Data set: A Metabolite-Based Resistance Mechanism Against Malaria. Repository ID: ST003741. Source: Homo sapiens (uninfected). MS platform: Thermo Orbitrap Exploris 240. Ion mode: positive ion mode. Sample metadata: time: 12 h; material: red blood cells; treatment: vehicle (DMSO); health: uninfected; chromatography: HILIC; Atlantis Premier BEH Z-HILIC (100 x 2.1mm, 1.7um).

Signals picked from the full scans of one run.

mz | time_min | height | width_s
894.8791 | 16.79 | 2.9e5 | 15
891.4093 | 16.79 | 2.6e5 | 14
846.0514 | 16.79 | 2.6e5 | 16
837.8859 | 16.79 | 2.3e5 | 7
839.1639 | 16.79 | 2.3e5 | 13
897.8176 | 16.79 | 2.0e5 | 12
805.6861 | 16.79 | 1.8e5 | 7
895.4035 | 16.79 | 1.8e5 | 5
842.8876 | 16.80 | 5.9e5 | 17
800.5772 | 16.80 | 4.3e5 | 12
837.2201 | 16.80 | 3.8e5 | 4
846.1075 | 16.80 | 3.2e5 | 17
844.6617 | 16.80 | 2.9e5 | 30
893.8771 | 16.80 | 2.8e5 | 7
857.3683 | 16.80 | 2.7e5 | 29
760.6504 | 16.80 | 2.6e5 | 7
801.7337 | 16.80 | 2.4e5 | 10
802.1532 | 16.80 | 1.9e5 | 11
892.4106 | 16.82 | 5.5e5 | 8
843.9427 | 16.82 | 5.4e5 | 21
758.2498 | 16.82 | 4.3e5 | 15
799.8916 | 16.82 | 3.4e5 | 17
894.6420 | 16.82 | 3.0e5 | 5
840.7760 | 16.82 | 2.8e5 | 5
798.6834 | 16.82 | 2.5e5 | 8
838.6101 | 16.82 | 2.4e5 | 12
889.2922 | 16.82 | 2.4e5 | 12
796.7371 | 16.83 | 4.6e5 | 6
889.9989 | 16.83 | 4.5e5 | 8
839.2775 | 16.83 | 3.4e5 | 12
758.1999 | 16.83 | 3.4e5 | 18
886.4688 | 16.83 | 2.6e5 | 17
894.5266 | 16.83 | 1.8e5 | 4
799.9442 | 16.85 | 3.5e5 | 13
760.5490 | 16.85 | 2.7e5 | 15
805.7396 | 16.85 | 2.1e5 | 9
847.4398 | 16.85 | 1.6e5 | 7
802.1052 | 16.85 | 1.6e5 | 6
93.5007 | 16.85 | 1.6e5 | 36
803.3647 | 16.85 | 1.4e5 | 13
858.2817 | 16.86 | 3.0e5 | 11
890.2334 | 16.86 | 2.5e5 | 9
758.1500 | 16.86 | 2.2e5 | 12
721.0484 | 16.86 | 2.2e5 | 6
887.1711 | 16.86 | 1.7e5 | 7
758.5996 | 16.88 | 4.9e5 | 6
794.7363 | 16.88 | 3.9e5 | 9
805.5828 | 16.88 | 3.6e5 | 27
858.3932 | 16.88 | 2.7e5 | 23
847.2193 | 16.88 | 2.6e5 | 22
896.7597 | 16.88 | 2.6e5 | 11
723.3350 | 16.88 | 2.5e5 | 11
837.1631 | 16.88 | 2.1e5 | 17
813.0031 | 16.88 | 2.0e5 | 10
839.6099 | 16.88 | 2.0e5 | 40
849.3298 | 16.88 | 1.7e5 | 9
758.7006 | 16.88 | 1.6e5 | 11
131.1176 | 16.88 | 1.2e5 | 6
888.1153 | 16.89 | 4.0e5 | 9
846.8287 | 16.89 | 3.7e5 | 18
857.2679 | 16.89 | 2.7e5 | 13
793.2093 | 16.89 | 2.0e5 | 8
893.9363 | 16.89 | 1.7e5 | 6
813.1623 | 16.91 | 3.0e5 | 10
755.0494 | 16.91 | 2.8e5 | 8
758.0504 | 16.91 | 1.9e5 | 5
847.1077 | 16.93 | 3.5e5 | 9
894.4660 | 16.93 | 3.4e5 | 38
838.1637 | 16.93 | 2.9e5 | 9
756.5006 | 16.93 | 2.7e5 | 9
848.1629 | 16.93 | 2.5e5 | 22
805.4765 | 16.93 | 2.2e5 | 15
796.6841 | 16.93 | 2.1e5 | 6
794.1011 | 16.93 | 1.8e5 | 7
792.8398 | 16.93 | 1.6e5 | 11
762.1974 | 16.94 | 2.2e5 | 6
887.7617 | 16.94 | 1.6e5 | 10
796.3163 | 16.96 | 4.1e5 | 20
799.1051 | 16.96 | 3.8e5 | 24
800.1024 | 16.96 | 3.3e5 | 14
893.8194 | 16.96 | 2.9e5 | 14
802.4705 | 16.96 | 2.2e5 | 17
723.1445 | 16.96 | 2.0e5 | 8
843.2189 | 16.96 | 1.8e5 | 5
837.7201 | 16.96 | 1.4e5 | 8
842.0550 | 16.97 | 3.5e5 | 15
845.4955 | 16.97 | 1.8e5 | 16
793.3663 | 16.97 | 1.8e5 | 7
848.2155 | 16.97 | 1.6e5 | 12
885.7402 | 16.97 | 1.3e5 | 5
846.8845 | 16.99 | 3.2e5 | 17
894.1709 | 16.99 | 2.6e5 | 8
723.2400 | 16.99 | 2.1e5 | 21
888.5868 | 16.99 | 1.7e5 | 11
723.1918 | 16.99 | 1.7e5 | 15
801.2589 | 16.99 | 1.6e5 | 5
756.5988 | 16.99 | 1.5e5 | 9
100.1118 | 16.99 | 1.2e5 | 17
840.8878 | 17.00 | 3.0e5 | 8
891.5862 | 17.00 | 3.0e5 | 14
760.1471 | 17.00 | 2.7e5 | 4
893.8780 | 17.00 | 2.3e5 | 33
759.7012 | 17.00 | 2.3e5 | 17
846.6070 | 17.00 | 2.2e5 | 13
794.2605 | 17.00 | 2.1e5 | 20
802.5239 | 17.00 | 2.0e5 | 7
794.2077 | 17.00 | 1.9e5 | 11
887.1143 | 17.00 | 1.7e5 | 7
800.3662 | 17.02 | 3.3e5 | 12
799.9962 | 17.02 | 3.3e5 | 15
813.2679 | 17.02 | 3.0e5 | 8
797.7898 | 17.02 | 2.9e5 | 10
893.7597 | 17.02 | 2.6e5 | 22
890.1162 | 17.02 | 2.6e5 | 33
847.1633 | 17.02 | 2.3e5 | 12
888.9967 | 17.02 | 2.0e5 | 9
813.0563 | 17.02 | 2.0e5 | 10
895.5813 | 17.02 | 1.9e5 | 17
802.2065 | 17.02 | 1.8e5 | 6
793.8928 | 17.02 | 1.7e5 | 20
88.5796 | 17.02 | 1.7e5 | 29
845.7719 | 17.02 | 1.5e5 | 6
800.6815 | 17.02 | 1.3e5 | 5
721.3350 | 17.03 | 5.9e5 | 7
894.1128 | 17.03 | 3.3e5 | 26
793.9970 | 17.03 | 3.1e5 | 5
794.1561 | 17.03 | 2.2e5 | 13
88.5679 | 17.03 | 2.1e5 | 33
795.5787 | 17.03 | 2.1e5 | 8
88.5621 | 17.03 | 1.8e5 | 36
839.2208 | 17.03 | 1.8e5 | 14
838.8878 | 17.05 | 4.5e5 | 17
844.1627 | 17.05 | 3.6e5 | 20
795.6838 | 17.05 | 3.2e5 | 10
797.6324 | 17.05 | 2.8e5 | 18
839.1661 | 17.05 | 2.6e5 | 8
838.3861 | 17.05 | 2.3e5 | 12
813.1099 | 17.05 | 1.9e5 | 14
760.1980 | 17.05 | 1.8e5 | 7
793.8413 | 17.05 | 1.7e5 | 9
760.0982 | 17.05 | 1.5e5 | 8
762.3476 | 17.05 | 1.5e5 | 10
843.1098 | 17.05 | 1.3e5 | 5
115.1227 | 17.05 | 1.1e5 | 13
779.7002 | 17.06 | 3.9e5 | 5
802.3139 | 17.06 | 2.7e5 | 4
779.3355 | 17.06 | 1.8e5 | 9
888.7634 | 17.06 | 1.6e5 | 7
844.5512 | 17.08 | 3.9e5 | 39
846.7170 | 17.08 | 3.1e5 | 6
845.1077 | 17.08 | 1.9e5 | 12
802.1525 | 17.08 | 1.8e5 | 7
896.8191 | 17.08 | 1.8e5 | 9
793.4199 | 17.08 | 1.8e5 | 12
796.2103 | 17.09 | 5.6e5 | 18
891.4696 | 17.09 | 3.4e5 | 30
894.5236 | 17.09 | 3.0e5 | 24
800.3131 | 17.09 | 2.8e5 | 18
723.3838 | 17.09 | 2.6e5 | 9
896.4664 | 17.09 | 2.6e5 | 17
843.2754 | 17.09 | 2.6e5 | 33
755.0994 | 17.09 | 2.4e5 | 7
794.3142 | 17.09 | 2.0e5 | 25
837.2756 | 17.09 | 1.8e5 | 9
801.4160 | 17.09 | 1.6e5 | 11
795.0524 | 17.09 | 1.6e5 | 8
798.8410 | 17.09 | 1.5e5 | 6
802.6817 | 17.09 | 1.1e5 | 5
844.2733 | 17.11 | 3.9e5 | 7
893.9950 | 17.11 | 3.7e5 | 9
888.3502 | 17.11 | 2.6e5 | 28
762.1975 | 17.11 | 2.1e5 | 9
838.5532 | 17.11 | 2.0e5 | 17
885.4081 | 17.11 | 1.8e5 | 12
798.6840 | 17.11 | 1.8e5 | 7
885.6857 | 17.11 | 1.8e5 | 7
858.2260 | 17.12 | 4.5e5 | 9
885.5775 | 17.12 | 3.4e5 | 17
839.7209 | 17.12 | 2.8e5 | 28
839.3307 | 17.12 | 2.6e5 | 21
894.0550 | 17.12 | 2.5e5 | 12
894.3485 | 17.12 | 2.5e5 | 34
840.8317 | 17.12 | 2.5e5 | 21
723.2875 | 17.12 | 2.1e5 | 16
886.3501 | 17.12 | 1.5e5 | 14
897.8768 | 17.12 | 1.1e5 | 7
850.4469 | 17.14 | 4.3e5 | 7
800.1547 | 17.14 | 3.7e5 | 15
888.2332 | 17.14 | 3.4e5 | 15
794.9462 | 17.14 | 3.1e5 | 29
805.7930 | 17.14 | 3.0e5 | 6
838.2189 | 17.14 | 2.8e5 | 10
890.0584 | 17.14 | 2.7e5 | 22
800.5223 | 17.14 | 2.6e5 | 4
837.9414 | 17.14 | 2.6e5 | 38
795.4199 | 17.14 | 2.3e5 | 10
892.4108 | 17.14 | 2.3e5 | 6
893.6427 | 17.14 | 2.2e5 | 17
795.3669 | 17.14 | 2.1e5 | 12
794.4196 | 17.14 | 2.1e5 | 13
688.5929 | 17.14 | 2.0e5 | 7
846.5517 | 17.14 | 1.8e5 | 10
837.3877 | 17.14 | 1.7e5 | 5
887.5270 | 17.14 | 1.3e5 | 7
836.9424 | 17.14 | 1.3e5 | 9
98.9614 | 17.14 | 1.2e5 | 21
798.0526 | 17.15 | 4.9e5 | 5
837.9969 | 17.15 | 3.8e5 | 14
843.9451 | 17.15 | 3.7e5 | 15
888.0561 | 17.15 | 3.5e5 | 7
892.9391 | 17.15 | 3.1e5 | 19
757.7014 | 17.15 | 2.4e5 | 26
894.2890 | 17.15 | 2.4e5 | 28
840.7767 | 17.15 | 2.3e5 | 28
798.9990 | 17.15 | 2.3e5 | 15
795.5259 | 17.15 | 2.1e5 | 29
892.5866 | 17.15 | 2.0e5 | 27
794.1032 | 17.15 | 1.9e5 | 18
88.5562 | 17.15 | 1.5e5 | 37
793.7868 | 17.15 | 1.4e5 | 5
836.1635 | 17.15 | 1.3e5 | 9
131.1176 | 17.15 | 1.1e5 | 14
721.3828 | 17.17 | 5.5e5 | 14
759.3016 | 17.17 | 4.9e5 | 10
797.8424 | 17.17 | 3.8e5 | 17
798.6319 | 17.17 | 3.7e5 | 8
802.2603 | 17.17 | 3.6e5 | 28
796.0529 | 17.17 | 3.5e5 | 6
800.2074 | 17.17 | 3.0e5 | 21
896.6419 | 17.17 | 2.8e5 | 16
837.2200 | 17.17 | 2.0e5 | 9
798.7362 | 17.17 | 2.0e5 | 15
857.1673 | 17.17 | 1.8e5 | 24
721.5259 | 17.17 | 1.7e5 | 9
93.4636 | 17.17 | 1.7e5 | 40
186.9807 | 17.17 | 1.7e5 | 77
759.9473 | 17.17 | 1.6e5 | 8
837.3292 | 17.17 | 1.6e5 | 5
93.4574 | 17.17 | 1.1e5 | 28
93.5068 | 17.17 | 9.9e4 | 6
721.2875 | 17.19 | 6.0e5 | 9
838.9423 | 17.19 | 5.3e5 | 8
850.5025 | 17.19 | 3.8e5 | 13
857.5693 | 17.19 | 3.7e5 | 8
839.8320 | 17.19 | 3.0e5 | 21
798.9452 | 17.19 | 2.8e5 | 9
896.4075 | 17.19 | 2.8e5 | 6
850.5592 | 17.19 | 2.8e5 | 6
64.0156 | 17.19 | 2.6e5 | 47
887.4672 | 17.19 | 2.5e5 | 13
896.7016 | 17.19 | 2.4e5 | 19
756.6510 | 17.19 | 2.3e5 | 21
805.4768 | 17.19 | 2.3e5 | 9
840.8875 | 17.19 | 2.1e5 | 18
887.5855 | 17.19 | 1.7e5 | 33
838.3306 | 17.19 | 1.7e5 | 25
836.3289 | 17.19 | 1.4e5 | 17
850.8823 | 17.19 | 1.3e5 | 9
794.7360 | 17.20 | 3.5e5 | 12
798.5774 | 17.20 | 2.9e5 | 7
802.3640 | 17.20 | 2.5e5 | 12
847.0516 | 17.20 | 2.1e5 | 18
88.5738 | 17.20 | 1.9e5 | 36
858.1154 | 17.20 | 1.7e5 | 14
772.5046 | 17.20 | 1.2e5 | 5
838.1085 | 17.22 | 4.3e5 | 18
892.9966 | 17.22 | 3.5e5 | 27
846.6623 | 17.22 | 2.9e5 | 13
838.1634 | 17.22 | 2.9e5 | 22
858.2809 | 17.22 | 2.6e5 | 6
794.5251 | 17.22 | 2.5e5 | 13
795.5771 | 17.22 | 2.3e5 | 14
805.5300 | 17.22 | 2.1e5 | 15
843.1653 | 17.22 | 1.0e5 | 11
844.3282 | 17.23 | 4.2e5 | 25
858.3374 | 17.23 | 3.7e5 | 12
756.5507 | 17.23 | 2.6e5 | 7
797.6837 | 17.23 | 2.1e5 | 16
796.6838 | 17.23 | 2.0e5 | 17
847.1076 | 17.23 | 2.0e5 | 19
897.7568 | 17.23 | 1.7e5 | 8
858.5049 | 17.23 | 1.3e5 | 6
846.2689 | 17.23 | 1.2e5 | 9
800.0496 | 17.25 | 4.6e5 | 27
850.3363 | 17.25 | 3.6e5 | 23
799.8382 | 17.25 | 3.1e5 | 20
888.4090 | 17.25 | 3.1e5 | 15
796.5269 | 17.25 | 2.7e5 | 15
838.2759 | 17.25 | 2.7e5 | 23
800.3131 | 17.25 | 2.5e5 | 10
779.7913 | 17.25 | 1.8e5 | 17
845.7168 | 17.25 | 1.8e5 | 6
794.1548 | 17.25 | 1.8e5 | 15
885.7427 | 17.25 | 1.5e5 | 10
779.8823 | 17.25 | 1.5e5 | 6
845.1062 | 17.25 | 1.5e5 | 8
800.6300 | 17.25 | 1.5e5 | 8
836.9965 | 17.25 | 1.4e5 | 18
795.8932 | 17.25 | 1.4e5 | 7
88.5855 | 17.25 | 1.1e5 | 15
721.4307 | 17.26 | 2.8e5 | 34
813.2685 | 17.26 | 2.7e5 | 10
889.5868 | 17.26 | 2.6e5 | 25
759.1505 | 17.26 | 2.5e5 | 22
760.1986 | 17.26 | 1.7e5 | 6
837.0513 | 17.26 | 1.5e5 | 12
757.7515 | 17.26 | 1.5e5 | 16
779.3350 | 17.26 | 1.4e5 | 10
848.2169 | 17.26 | 1.1e5 | 15
843.0013 | 17.26 | 1.1e5 | 7
843.8901 | 17.28 | 6.1e5 | 4
844.4961 | 17.28 | 4.8e5 | 5
846.9961 | 17.28 | 2.6e5 | 41
779.4267 | 17.28 | 2.5e5 | 34
805.6879 | 17.28 | 2.4e5 | 20
837.4417 | 17.28 | 2.1e5 | 22
858.0585 | 17.28 | 1.9e5 | 17
843.2193 | 17.28 | 1.8e5 | 25
886.6448 | 17.28 | 1.7e5 | 6
843.0550 | 17.28 | 1.6e5 | 9
798.7890 | 17.28 | 1.5e5 | 18
801.5762 | 17.28 | 1.4e5 | 22
151.0963 | 17.28 | 1.0e5 | 37
149.9525 | 17.28 | 9.8e4 | 24
838.7213 | 17.29 | 3.4e5 | 8
893.9350 | 17.29 | 3.0e5 | 14
797.7353 | 17.29 | 2.8e5 | 11
800.4184 | 17.29 | 2.5e5 | 9
805.5823 | 17.29 | 2.4e5 | 17
802.3656 | 17.29 | 2.3e5 | 5
800.5238 | 17.29 | 2.3e5 | 5
891.7055 | 17.29 | 2.3e5 | 11
794.5776 | 17.29 | 2.1e5 | 18
795.4729 | 17.29 | 2.0e5 | 7
838.4970 | 17.29 | 1.7e5 | 7
802.6288 | 17.29 | 1.4e5 | 11
192.9759 | 17.29 | 1.2e5 | 45
887.2318 | 17.31 | 2.5e5 | 5
793.9969 | 17.31 | 2.4e5 | 17
885.5223 | 17.31 | 2.0e5 | 18
723.2873 | 17.31 | 2.0e5 | 13
838.5528 | 17.31 | 1.6e5 | 11
837.3318 | 17.31 | 1.5e5 | 10
846.6072 | 17.31 | 1.5e5 | 16
793.1032 | 17.31 | 1.3e5 | 6
98.9744 | 17.31 | 1.1e5 | 25
847.1608 | 17.31 | 1.0e5 | 12
891.7639 | 17.32 | 3.8e5 | 6
887.8786 | 17.32 | 3.2e5 | 9
894.4065 | 17.32 | 3.1e5 | 15
844.9405 | 17.32 | 2.7e5 | 9
889.5275 | 17.32 | 2.4e5 | 17
839.4971 | 17.32 | 2.2e5 | 6
802.1015 | 17.32 | 2.2e5 | 15
795.6313 | 17.32 | 2.1e5 | 5
845.0523 | 17.32 | 2.0e5 | 12
886.5826 | 17.32 | 1.9e5 | 8
889.1740 | 17.32 | 1.4e5 | 8
837.2748 | 17.32 | 1.4e5 | 10
845.7735 | 17.32 | 1.4e5 | 12
893.3522 | 17.34 | 3.5e5 | 17
894.4647 | 17.34 | 2.4e5 | 5
800.4720 | 17.34 | 1.9e5 | 6
838.4420 | 17.34 | 1.9e5 | 17
885.6334 | 17.34 | 1.9e5 | 8
805.7928 | 17.34 | 1.8e5 | 9
843.1107 | 17.34 | 1.8e5 | 10
891.4108 | 17.34 | 1.8e5 | 12
756.5503 | 17.34 | 1.7e5 | 6
759.8976 | 17.34 | 1.6e5 | 8
756.2984 | 17.34 | 1.6e5 | 7
759.6513 | 17.34 | 1.4e5 | 12
93.5068 | 17.34 | 9.0e4 | 5
813.1096 | 17.35 | 2.8e5 | 11
837.3859 | 17.35 | 1.8e5 | 9
845.6625 | 17.35 | 1.4e5 | 9
765.4539 | 17.35 | 1.0e5 | 12
891.8226 | 17.37 | 3.0e5 | 14
723.2401 | 17.37 | 1.9e5 | 7
800.6283 | 17.37 | 1.6e5 | 5
838.3308 | 17.37 | 1.6e5 | 6
837.6652 | 17.37 | 1.3e5 | 8
98.9679 | 17.37 | 1.2e5 | 23
845.2198 | 17.37 | 1.1e5 | 11
98.9810 | 17.37 | 9.9e4 | 8
886.2296 | 17.37 | 9.8e4 | 6
800.5744 | 17.38 | 2.4e5 | 7
896.8185 | 17.38 | 2.1e5 | 10
840.1114 | 17.38 | 2.0e5 | 18
758.3995 | 17.38 | 2.0e5 | 8
896.8773 | 17.38 | 1.9e5 | 14
795.4203 | 17.38 | 1.6e5 | 8
798.5277 | 17.38 | 1.5e5 | 6
885.4645 | 17.38 | 1.2e5 | 9
79.0211 | 17.38 | 7.9e4 | 13
896.5835 | 17.40 | 2.9e5 | 9
190.9791 | 17.40 | 1.9e5 | 49
888.9976 | 17.40 | 1.8e5 | 10
802.4180 | 17.40 | 1.6e5 | 14
889.0556 | 17.40 | 1.5e5 | 22
